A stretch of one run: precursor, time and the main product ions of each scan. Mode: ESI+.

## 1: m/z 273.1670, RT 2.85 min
Medium [4 to 15%]: m/z 82.9428, 136.0361, 141.0509, 172.9689, 220.8978, 223.0502, 251.9261, 253.8610, 271.1439
Very strong [over 50%]: m/z 273.1641

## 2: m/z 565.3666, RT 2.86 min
Medium [4 to 15%]: m/z 131.0682, 134.0863, 175.1009, 265.1645
Strong [15 to 50%]: m/z 89.0581, 177.1092, 548.3350, 565.3644
Very strong [over 50%]: m/z 133.0845, 547.3297

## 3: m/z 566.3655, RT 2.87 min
Weak [up to 4%]: m/z 265.1632
Medium [4 to 15%]: m/z 131.0697, 177.1117, 549.3363, 566.3654
Strong [15 to 50%]: m/z 89.0583, 133.0844, 548.3364
Very strong [over 50%]: m/z 547.3328, 564.3586

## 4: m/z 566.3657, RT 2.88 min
Weak [up to 4%]: m/z 134.0867, 221.1371
Medium [4 to 15%]: m/z 548.3329, 549.3378, 566.3667
Strong [15 to 50%]: m/z 89.0583, 133.0851, 177.1113
Very strong [over 50%]: m/z 547.3337, 564.3588

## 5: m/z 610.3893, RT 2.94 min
Weak [up to 4%]: m/z 87.0432, 221.1390, 593.3677
Medium [4 to 15%]: m/z 592.3573, 610.3882
Strong [15 to 50%]: m/z 89.0585, 133.0849, 177.1114, 591.3588
Very strong [over 50%]: m/z 608.3856

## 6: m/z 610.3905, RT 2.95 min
Weak [up to 4%]: m/z 87.0427, 608.2990
Medium [4 to 15%]: m/z 133.0849, 177.1119, 592.3611, 610.3965
Strong [15 to 50%]: m/z 89.0585, 591.3582
Very strong [over 50%]: m/z 608.3860

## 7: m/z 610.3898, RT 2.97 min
Weak [up to 4%]: m/z 441.2705
Medium [4 to 15%]: m/z 221.1391, 592.3577, 608.3172, 610.3939
Strong [15 to 50%]: m/z 89.0586, 133.0850, 177.1112, 591.3576
Very strong [over 50%]: m/z 608.3848

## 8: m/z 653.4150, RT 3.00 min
Medium [4 to 15%]: m/z 90.0651, 134.0957
Strong [15 to 50%]: m/z 87.0421, 177.1105, 221.1386, 636.3821
Very strong [over 50%]: m/z 89.0577, 133.0839, 635.3889, 653.4158

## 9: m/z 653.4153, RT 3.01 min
Medium [4 to 15%]: m/z 131.0694, 134.0904, 178.1157, 637.3887
Strong [15 to 50%]: m/z 89.0583, 133.0848, 177.1124, 636.3903
Very strong [over 50%]: m/z 635.3865, 653.4140

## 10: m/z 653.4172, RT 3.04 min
Medium [4 to 15%]: m/z 134.0900, 360.8271, 419.9084
Strong [15 to 50%]: m/z 177.1100, 636.3830, 637.3870
Very strong [over 50%]: m/z 89.0584, 133.0838, 635.3828, 653.4150

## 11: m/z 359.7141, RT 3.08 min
Strong [15 to 50%]: m/z 133.0667, 144.0745, 155.0970, 166.0911, 188.1039, 270.1113, 340.7170, 342.1232
Very strong [over 50%]: m/z 89.0586, 133.0845

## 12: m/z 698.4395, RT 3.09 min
Weak [up to 4%]: m/z 178.1118, 397.2424, 681.4227, 696.2655
Medium [4 to 15%]: m/z 177.1145, 680.4156
Strong [15 to 50%]: m/z 89.0586, 133.0840, 679.4099
Very strong [over 50%]: m/z 696.4374

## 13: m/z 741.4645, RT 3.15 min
Strong [15 to 50%]: m/z 87.0418, 134.0885, 223.0654, 319.2227, 687.2269, 723.4262, 724.4423, 725.4570
Very strong [over 50%]: m/z 89.0569, 133.0856

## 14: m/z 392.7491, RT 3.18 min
Medium [4 to 15%]: m/z 155.1059, 221.1451, 278.0630, 298.1806, 315.0458, 390.2625
Strong [15 to 50%]: m/z 133.0294, 133.0858, 199.1180
Very strong [over 50%]: m/z 89.0577

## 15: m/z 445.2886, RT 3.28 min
Strong [15 to 50%]: m/z 155.1045, 177.1125, 221.1451, 428.7626, 439.2530
Very strong [over 50%]: m/z 89.0569, 133.0838, 243.1522, 428.2657, 436.7756

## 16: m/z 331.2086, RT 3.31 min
Weak [up to 4%]: m/z 95.0869, 242.9244, 256.2655, 289.0100, 301.1327, 313.0138, 322.9978, 329.6710
Strong [15 to 50%]: m/z 329.1927
Very strong [over 50%]: m/z 331.2090

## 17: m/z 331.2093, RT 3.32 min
Weak [up to 4%]: m/z 81.0484, 90.9917, 241.0192, 243.0914, 255.1169, 262.9233, 302.9249, 329.1194
Medium [4 to 15%]: m/z 329.1975
Very strong [over 50%]: m/z 331.2076

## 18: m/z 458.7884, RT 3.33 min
Medium [4 to 15%]: m/z 102.0673, 107.0771, 151.0053, 175.0993, 457.2287
Strong [15 to 50%]: m/z 177.1147, 221.1371, 265.1661
Very strong [over 50%]: m/z 89.0572, 133.0845

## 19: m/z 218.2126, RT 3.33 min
Very strong [over 50%]: m/z 106.0836, 128.0621, 171.0791, 193.1537, 200.8170, 212.9529

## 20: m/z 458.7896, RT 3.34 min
Strong [15 to 50%]: m/z 80.0540, 155.0938, 199.1182, 221.1382, 243.1552, 450.2807
Very strong [over 50%]: m/z 89.0584, 102.0667, 133.0846, 177.1121

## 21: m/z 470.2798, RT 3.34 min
Medium [4 to 15%]: m/z 199.1246, 254.1450
Strong [15 to 50%]: m/z 89.0584, 177.1112, 188.0902, 276.1570, 458.7895, 461.2626, 461.7687
Very strong [over 50%]: m/z 133.0844

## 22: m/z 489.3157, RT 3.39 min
Strong [15 to 50%]: m/z 133.0851, 193.0491, 243.1478, 265.1591, 472.2938, 480.7942, 481.3008, 483.2819
Very strong [over 50%]: m/z 89.0585, 177.1108

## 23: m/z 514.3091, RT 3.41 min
Strong [15 to 50%]: m/z 144.0769, 199.1231, 221.1348, 232.1291
Very strong [over 50%]: m/z 89.0581, 133.0851, 177.1134, 502.8129, 505.2891, 505.7982

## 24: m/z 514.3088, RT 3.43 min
Strong [15 to 50%]: m/z 89.0571, 177.1102, 188.1012, 199.1209, 210.1142, 254.1415, 265.1648, 505.7979
Very strong [over 50%]: m/z 133.0840, 505.2922

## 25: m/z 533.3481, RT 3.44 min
Medium [4 to 15%]: m/z 516.8175
Strong [15 to 50%]: m/z 89.0588, 177.1131, 193.0472, 265.1630, 516.3130, 524.8295, 525.3341, 525.8306
Very strong [over 50%]: m/z 133.0848

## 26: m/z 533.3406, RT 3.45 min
Strong [15 to 50%]: m/z 188.1026, 193.0491, 221.1416, 265.1656, 519.2473, 525.8472
Very strong [over 50%]: m/z 89.0588, 133.0846, 177.1125, 524.8281

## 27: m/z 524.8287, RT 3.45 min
Medium [4 to 15%]: m/z 243.1456
Strong [15 to 50%]: m/z 80.0539, 134.0895, 146.0930, 166.0923, 177.1096, 221.1384, 516.8391
Very strong [over 50%]: m/z 89.0580, 133.0849

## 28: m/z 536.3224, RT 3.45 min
Strong [15 to 50%]: m/z 166.0876, 237.0750, 524.8240, 525.3250, 527.3050, 528.2997, 536.3154
Very strong [over 50%]: m/z 89.0582, 133.0863, 193.0517

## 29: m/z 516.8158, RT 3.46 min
Medium [4 to 15%]: m/z 405.7530
Strong [15 to 50%]: m/z 124.0795, 134.0856, 155.0977, 177.1098, 193.0469, 221.1409, 243.1504
Very strong [over 50%]: m/z 89.0592, 133.0870

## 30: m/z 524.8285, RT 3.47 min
Medium [4 to 15%]: m/z 166.0894, 178.1154
Strong [15 to 50%]: m/z 102.0668, 155.1004, 221.1390, 265.1688, 523.2684
Very strong [over 50%]: m/z 89.0579, 133.0845, 177.1102

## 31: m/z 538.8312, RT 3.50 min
Strong [15 to 50%]: m/z 86.9590, 124.0790, 193.0471, 221.1412, 237.0724, 265.1656, 536.3300
Very strong [over 50%]: m/z 89.0575, 133.0846, 177.1112

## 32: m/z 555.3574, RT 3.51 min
Strong [15 to 50%]: m/z 80.0527, 177.1097, 538.8115, 547.3467, 549.3348
Very strong [over 50%]: m/z 89.0586, 133.0850, 221.1395, 546.8428, 555.3562

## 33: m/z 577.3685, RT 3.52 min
Strong [15 to 50%]: m/z 221.1344, 560.3407, 571.3330
Very strong [over 50%]: m/z 89.0582, 133.0846, 177.1095, 193.0464, 568.8569, 569.3572, 577.3657

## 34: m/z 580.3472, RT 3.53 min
Strong [15 to 50%]: m/z 149.0214, 237.0740, 569.3571, 571.3325, 571.8310
Very strong [over 50%]: m/z 89.0579, 133.0857, 177.1110, 193.0503, 568.8621

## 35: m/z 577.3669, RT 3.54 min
Strong [15 to 50%]: m/z 89.0576, 193.0480, 221.1334, 560.3466, 569.3583, 571.3323
Very strong [over 50%]: m/z 133.0844, 177.1109, 568.8524, 577.3677

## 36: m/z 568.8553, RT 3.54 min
Strong [15 to 50%]: m/z 177.1142, 221.1352, 252.1593, 265.1595, 353.2180, 397.2345, 560.3499, 561.3436
Very strong [over 50%]: m/z 89.0581, 133.0855

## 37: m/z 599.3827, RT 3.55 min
Strong [15 to 50%]: m/z 87.0422, 89.0591, 177.1155, 221.1393, 591.3668, 591.8729, 593.3365
Very strong [over 50%]: m/z 133.0855, 590.8671, 599.3791

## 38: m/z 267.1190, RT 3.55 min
Medium [4 to 15%]: m/z 115.0377, 164.1540, 165.0909, 175.0068, 176.9786, 188.9341, 207.1016, 242.1247, 245.1069
Very strong [over 50%]: m/z 267.1175

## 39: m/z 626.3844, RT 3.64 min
Medium [4 to 15%]: m/z 89.0595, 133.0632, 133.0836, 177.1101, 199.1272, 247.9285, 265.1632, 622.0299
Strong [15 to 50%]: m/z 624.0342
Very strong [over 50%]: m/z 623.0300

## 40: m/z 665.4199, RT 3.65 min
Strong [15 to 50%]: m/z 87.0419, 89.0577, 194.0511, 232.1294, 657.4085, 657.9102
Very strong [over 50%]: m/z 133.0841, 177.1098, 656.9078, 665.4157

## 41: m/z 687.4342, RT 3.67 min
Medium [4 to 15%]: m/z 145.1039, 187.1439, 567.2081, 652.7978, 679.4238
Strong [15 to 50%]: m/z 89.0595, 133.0843, 678.9330, 681.4040
Very strong [over 50%]: m/z 687.4373

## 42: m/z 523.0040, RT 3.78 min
Medium [4 to 15%]: m/z 131.0662, 243.1384, 265.1613, 501.0142
Strong [15 to 50%]: m/z 89.0581, 143.0676, 177.1102, 221.1362, 518.9742
Very strong [over 50%]: m/z 133.0851

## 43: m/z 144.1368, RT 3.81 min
Medium [4 to 15%]: m/z 115.0559, 115.1159, 116.0566, 117.0713, 117.9784
Very strong [over 50%]: m/z 144.1364

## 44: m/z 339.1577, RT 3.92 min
Medium [4 to 15%]: m/z 171.1206, 195.1436, 206.9173, 279.0136, 279.1417, 281.1382, 321.0781, 337.1955
Strong [15 to 50%]: m/z 337.1607
Very strong [over 50%]: m/z 339.1534

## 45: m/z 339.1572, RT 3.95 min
Medium [4 to 15%]: m/z 100.9892, 121.0868, 143.0928, 161.0295, 175.0546, 205.0747, 215.0821, 237.0806, 311.0106
Very strong [over 50%]: m/z 339.1559

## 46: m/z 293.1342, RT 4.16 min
Medium [4 to 15%]: m/z 81.0727, 131.0834, 155.1171, 205.1508, 211.8037, 214.9181, 216.1664, 245.1871
Strong [15 to 50%]: m/z 233.1146
Very strong [over 50%]: m/z 293.1385

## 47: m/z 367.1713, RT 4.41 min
Medium [4 to 15%]: m/z 88.0079, 105.0696, 149.1295, 165.1284, 249.1327, 307.0813, 309.1649
Strong [15 to 50%]: m/z 107.0822, 307.1516
Very strong [over 50%]: m/z 367.1759

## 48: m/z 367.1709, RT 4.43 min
Medium [4 to 15%]: m/z 165.1247, 200.0515, 223.0939, 223.1146, 331.1257, 333.1002, 365.1330, 365.1652
Very strong [over 50%]: m/z 307.1547, 367.1757

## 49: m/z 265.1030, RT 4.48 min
Strong [15 to 50%]: m/z 170.9633, 189.1631, 240.8898, 263.2747
Very strong [over 50%]: m/z 107.0709, 167.9931, 175.9939, 202.0470, 230.0870, 231.1210

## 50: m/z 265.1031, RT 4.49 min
Medium [4 to 15%]: m/z 85.0275, 92.9819, 122.9828, 127.0366, 133.0641, 162.9406, 230.1063, 231.0105, 235.0647
Very strong [over 50%]: m/z 265.1046

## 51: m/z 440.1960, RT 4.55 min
Medium [4 to 15%]: m/z 117.0896, 236.9989, 397.1576
Strong [15 to 50%]: m/z 146.1043, 177.1367, 237.1464, 319.1388, 379.1804, 380.1750
Very strong [over 50%]: m/z 440.1958

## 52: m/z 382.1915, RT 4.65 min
Medium [4 to 15%]: m/z 179.1462, 188.9214, 323.1717
Strong [15 to 50%]: m/z 121.0988, 251.1246, 261.1465, 322.1599, 323.1452
Very strong [over 50%]: m/z 321.1674, 382.1881

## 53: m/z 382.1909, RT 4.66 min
Strong [15 to 50%]: m/z 87.0451, 119.0820, 121.0991, 161.1314, 261.1478, 307.1895, 323.1524
Very strong [over 50%]: m/z 321.1631, 322.1782, 382.1883

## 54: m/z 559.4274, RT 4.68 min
Medium [4 to 15%]: m/z 413.0443, 529.5782, 542.4001
Strong [15 to 50%]: m/z 173.1104, 175.1307, 291.2075, 367.2822, 559.4285
Very strong [over 50%]: m/z 117.0908, 541.3922

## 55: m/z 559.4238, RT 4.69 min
Strong [15 to 50%]: m/z 77.0581, 214.9827, 291.2194, 542.3988, 543.4155
Very strong [over 50%]: m/z 117.0898, 175.1322, 233.1725, 541.3969, 559.4252

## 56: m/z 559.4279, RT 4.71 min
Strong [15 to 50%]: m/z 175.1338, 176.1343, 233.1725, 234.1780, 235.1244, 291.2122, 543.3765, 557.2928
Very strong [over 50%]: m/z 117.0883, 541.3862

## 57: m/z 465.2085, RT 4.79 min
Medium [4 to 15%]: m/z 203.1425, 265.1781, 326.1974, 385.2139, 387.2064, 414.1895, 424.7096, 462.0661
Strong [15 to 50%]: m/z 405.1875
Very strong [over 50%]: m/z 465.2129

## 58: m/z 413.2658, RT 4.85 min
Medium [4 to 15%]: m/z 142.9458, 181.1105, 233.1131, 294.2238, 301.0824, 361.2184, 371.1999
Strong [15 to 50%]: m/z 411.2706, 411.3077
Very strong [over 50%]: m/z 413.2602

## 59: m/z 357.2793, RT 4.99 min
Strong [15 to 50%]: m/z 84.1060, 109.1003, 131.0853
Very strong [over 50%]: m/z 135.1145, 147.1200, 217.1954, 221.1520, 247.1696, 266.1031, 321.2591

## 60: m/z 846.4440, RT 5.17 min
Medium [4 to 15%]: m/z 133.0652, 533.3375, 843.3737
Strong [15 to 50%]: m/z 135.0788, 416.2101, 432.2348, 433.2452
Very strong [over 50%]: m/z 119.0845, 415.2103, 437.1918

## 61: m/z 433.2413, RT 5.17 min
Medium [4 to 15%]: m/z 120.0864, 281.1425, 282.1461, 391.1401, 405.1670, 416.2173, 423.1648
Strong [15 to 50%]: m/z 135.0783, 415.2133
Very strong [over 50%]: m/z 119.0838

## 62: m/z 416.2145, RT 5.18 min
Weak [up to 4%]: m/z 129.0541
Medium [4 to 15%]: m/z 107.0823, 135.0795, 221.1550, 341.1868, 391.1406, 409.1577, 416.2146
Strong [15 to 50%]: m/z 120.0890
Very strong [over 50%]: m/z 119.0837

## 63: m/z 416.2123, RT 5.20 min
Weak [up to 4%]: m/z 147.0665, 389.1927, 395.7253
Medium [4 to 15%]: m/z 120.0867, 136.0884, 221.1519, 381.6577, 414.1591
Strong [15 to 50%]: m/z 135.0769
Very strong [over 50%]: m/z 119.0840

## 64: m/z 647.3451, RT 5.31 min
Medium [4 to 15%]: m/z 243.0895, 289.1049, 336.1718
Strong [15 to 50%]: m/z 271.1685, 331.1976, 335.1969, 337.1771, 354.1699
Very strong [over 50%]: m/z 335.1646, 353.1776

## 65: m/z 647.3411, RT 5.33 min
Medium [4 to 15%]: m/z 271.1660, 331.1913, 347.2100, 571.2758, 645.4277
Strong [15 to 50%]: m/z 272.1747, 336.1704, 353.1567, 353.1775
Very strong [over 50%]: m/z 335.1620

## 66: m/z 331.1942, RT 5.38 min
Medium [4 to 15%]: m/z 107.0879, 121.1029, 123.1150, 147.0790, 152.1561, 169.1197, 241.0921, 329.1628
Strong [15 to 50%]: m/z 149.1361
Very strong [over 50%]: m/z 149.0580

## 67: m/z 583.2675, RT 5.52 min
Medium [4 to 15%]: m/z 161.1364, 401.2257, 463.2275, 524.2564, 580.2710
Strong [15 to 50%]: m/z 461.2502, 521.2635, 523.2493
Very strong [over 50%]: m/z 581.2940, 583.2731

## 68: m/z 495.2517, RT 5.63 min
Medium [4 to 15%]: m/z 119.0867, 278.0046, 401.1633, 493.2853
Strong [15 to 50%]: m/z 375.2139, 383.1506, 419.1795, 437.2173, 442.1911
Very strong [over 50%]: m/z 495.2537

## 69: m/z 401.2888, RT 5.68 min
Medium [4 to 15%]: m/z 151.1113, 161.1320, 221.1862, 277.0034, 319.0030, 378.0053, 383.1501
Very strong [over 50%]: m/z 401.2863

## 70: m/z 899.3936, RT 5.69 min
Medium [4 to 15%]: m/z 210.1206, 333.6549, 397.2408, 497.2420, 896.4026
Strong [15 to 50%]: m/z 209.0031, 777.3713, 839.3752, 897.4237
Very strong [over 50%]: m/z 899.3976

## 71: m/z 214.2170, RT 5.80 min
Medium [4 to 15%]: m/z 93.0699, 116.1061, 139.0330, 145.0371, 190.9723, 195.9637, 196.2010
Very strong [over 50%]: m/z 214.2141

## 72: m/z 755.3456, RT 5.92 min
Medium [4 to 15%]: m/z 183.1146, 253.1956, 635.3203, 675.3536, 693.3428, 696.3325, 753.4967
Strong [15 to 50%]: m/z 695.3309, 753.3646
Very strong [over 50%]: m/z 755.3461

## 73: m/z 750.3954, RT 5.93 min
Strong [15 to 50%]: m/z 254.1970, 673.3245, 674.3563, 693.3498, 695.3270, 747.3681, 748.4133
Very strong [over 50%]: m/z 253.1929, 313.2159, 385.1793

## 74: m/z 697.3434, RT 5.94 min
Medium [4 to 15%]: m/z 177.1106, 358.2488, 455.2708, 639.3605, 694.3568
Strong [15 to 50%]: m/z 577.2914, 637.3148, 638.3223
Very strong [over 50%]: m/z 695.3617, 697.3450

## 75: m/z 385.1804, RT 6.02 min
Medium [4 to 15%]: m/z 109.0985, 121.0604, 137.0914, 154.0095, 160.0162, 304.1765, 327.1889, 341.2112
Strong [15 to 50%]: m/z 361.2268
Very strong [over 50%]: m/z 385.1790

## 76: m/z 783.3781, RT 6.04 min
Medium [4 to 15%]: m/z 724.3408, 742.3727
Strong [15 to 50%]: m/z 133.0848, 161.0967, 721.3814, 723.3565, 780.3831, 781.7833
Very strong [over 50%]: m/z 781.3953, 783.3868

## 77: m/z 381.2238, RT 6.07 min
Medium [4 to 15%]: m/z 158.0862, 171.0130, 261.1815, 277.0036, 320.1836, 341.2229, 359.2244, 379.2042
Strong [15 to 50%]: m/z 321.2014
Very strong [over 50%]: m/z 381.2270

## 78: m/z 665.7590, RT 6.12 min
Strong [15 to 50%]: m/z 124.0806, 188.1058, 247.2083, 291.2290, 658.0938, 660.0860
Very strong [over 50%]: m/z 89.0575, 133.0848, 663.7706, 665.7526

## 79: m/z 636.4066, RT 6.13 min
Strong [15 to 50%]: m/z 87.0433, 121.0634, 221.1370, 630.7260, 634.4200
Very strong [over 50%]: m/z 89.0579, 133.0846, 177.1121, 291.2317, 636.4107

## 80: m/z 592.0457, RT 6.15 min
Strong [15 to 50%]: m/z 85.0986, 102.0667, 166.0907, 221.1378, 291.2335, 586.7014, 592.0422
Very strong [over 50%]: m/z 89.0584, 133.0856, 177.1107

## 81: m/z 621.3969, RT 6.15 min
Strong [15 to 50%]: m/z 87.0422, 121.0642, 177.1100, 291.2308, 393.9710, 616.0578, 621.3971
Very strong [over 50%]: m/z 89.0585, 133.0848, 540.0048

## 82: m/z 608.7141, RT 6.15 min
Strong [15 to 50%]: m/z 80.0556, 85.0997, 121.0645, 177.1112, 188.1030, 601.0388, 607.0643, 608.7064
Very strong [over 50%]: m/z 89.0589, 133.0842

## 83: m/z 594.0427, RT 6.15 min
Strong [15 to 50%]: m/z 85.0999, 144.0775, 247.2028, 291.2318, 451.2285, 592.3834
Very strong [over 50%]: m/z 89.0585, 133.0850, 177.1129, 221.1381

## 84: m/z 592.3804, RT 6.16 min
Strong [15 to 50%]: m/z 121.0629, 127.1460, 188.1006, 247.2055, 333.2164, 586.3694, 592.3871
Very strong [over 50%]: m/z 89.0584, 133.0838, 177.1120

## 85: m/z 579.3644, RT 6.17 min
Strong [15 to 50%]: m/z 177.1118, 265.1616, 451.2322, 571.6948, 577.3703, 577.7042, 579.3608
Very strong [over 50%]: m/z 85.0995, 89.0584, 133.0845

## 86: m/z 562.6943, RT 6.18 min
Strong [15 to 50%]: m/z 85.0994, 127.1458, 165.0895, 243.1475, 247.2030, 291.2367
Very strong [over 50%]: m/z 89.0585, 121.0639, 133.0859, 177.1115

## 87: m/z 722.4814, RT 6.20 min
Medium [4 to 15%]: m/z 87.0424, 221.1363, 291.2298, 714.4684, 716.4490
Strong [15 to 50%]: m/z 89.0594, 133.0849, 177.1107, 713.9658
Very strong [over 50%]: m/z 722.4825

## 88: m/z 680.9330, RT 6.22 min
Strong [15 to 50%]: m/z 89.0581, 133.0848, 177.1110, 247.2040, 669.9446, 670.4424, 672.4162, 678.9532
Very strong [over 50%]: m/z 678.4548, 680.9323

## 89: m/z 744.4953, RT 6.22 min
Medium [4 to 15%]: m/z 735.9822, 736.4735, 736.9943
Strong [15 to 50%]: m/z 87.0420, 89.0584, 133.0849, 177.1091, 227.1988, 291.2283
Very strong [over 50%]: m/z 744.4951

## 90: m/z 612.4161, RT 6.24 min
Strong [15 to 50%]: m/z 87.0424, 89.0582, 227.2011, 247.2056, 551.2865, 603.9072, 609.3219
Very strong [over 50%]: m/z 133.0850, 229.1930, 612.4130

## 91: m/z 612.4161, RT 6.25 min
Strong [15 to 50%]: m/z 89.0583, 133.0854, 227.2012, 291.2312, 540.8302, 603.9011, 604.4077, 606.3740, 609.3224
Very strong [over 50%]: m/z 612.4180

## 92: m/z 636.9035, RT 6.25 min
Strong [15 to 50%]: m/z 177.1102, 247.2044, 625.9119, 626.4120, 628.3937
Very strong [over 50%]: m/z 89.0582, 133.0853, 634.4283, 634.9338, 636.9019

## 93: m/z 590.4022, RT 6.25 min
Strong [15 to 50%]: m/z 121.0633, 175.0946, 209.1158, 221.1364, 584.3688
Very strong [over 50%]: m/z 89.0576, 133.0848, 581.8857, 582.3870, 590.4058

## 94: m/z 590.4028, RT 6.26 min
Strong [15 to 50%]: m/z 121.0616, 177.1117, 276.1571, 451.2331, 582.3910, 584.3630
Very strong [over 50%]: m/z 89.0574, 133.0846, 581.8864, 590.4008

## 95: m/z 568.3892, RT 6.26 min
Strong [15 to 50%]: m/z 89.0574, 133.0863, 165.0901, 177.1108, 291.2355, 559.8726, 566.2966, 568.3845
Very strong [over 50%]: m/z 227.2010, 565.2993

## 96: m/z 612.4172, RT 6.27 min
Strong [15 to 50%]: m/z 89.0580, 121.0626, 247.2037, 604.4044, 606.3792, 609.3288
Very strong [over 50%]: m/z 133.0848, 227.2000, 603.9080, 612.4105

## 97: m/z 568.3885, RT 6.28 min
Strong [15 to 50%]: m/z 496.7994, 559.8738, 560.3759
Very strong [over 50%]: m/z 89.0580, 133.0839, 227.2012, 291.2321, 562.3536, 565.2958, 568.3932

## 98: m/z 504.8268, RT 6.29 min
Strong [15 to 50%]: m/z 127.1464, 291.2303, 433.2454, 496.3211
Very strong [over 50%]: m/z 85.0998, 89.0591, 121.0641, 133.0829, 177.1096, 493.8361

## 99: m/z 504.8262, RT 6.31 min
Strong [15 to 50%]: m/z 89.0571, 90.0636, 121.0625, 210.1156, 291.2310, 496.8157, 504.8318
Very strong [over 50%]: m/z 85.0994, 133.0845, 165.0898

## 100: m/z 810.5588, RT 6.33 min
Medium [4 to 15%]: m/z 89.0597, 177.1129, 184.0726, 247.2038, 291.2345, 292.2353, 793.5270, 807.4182
Strong [15 to 50%]: m/z 133.0843
Very strong [over 50%]: m/z 810.5593

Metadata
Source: Homo sapiens
Acquired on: maXis impact HD
Sample: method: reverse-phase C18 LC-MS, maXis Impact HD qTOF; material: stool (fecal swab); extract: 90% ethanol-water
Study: American Gut Phase 1 - Metabolomics
Tags: human, stool, fecal, metabolome
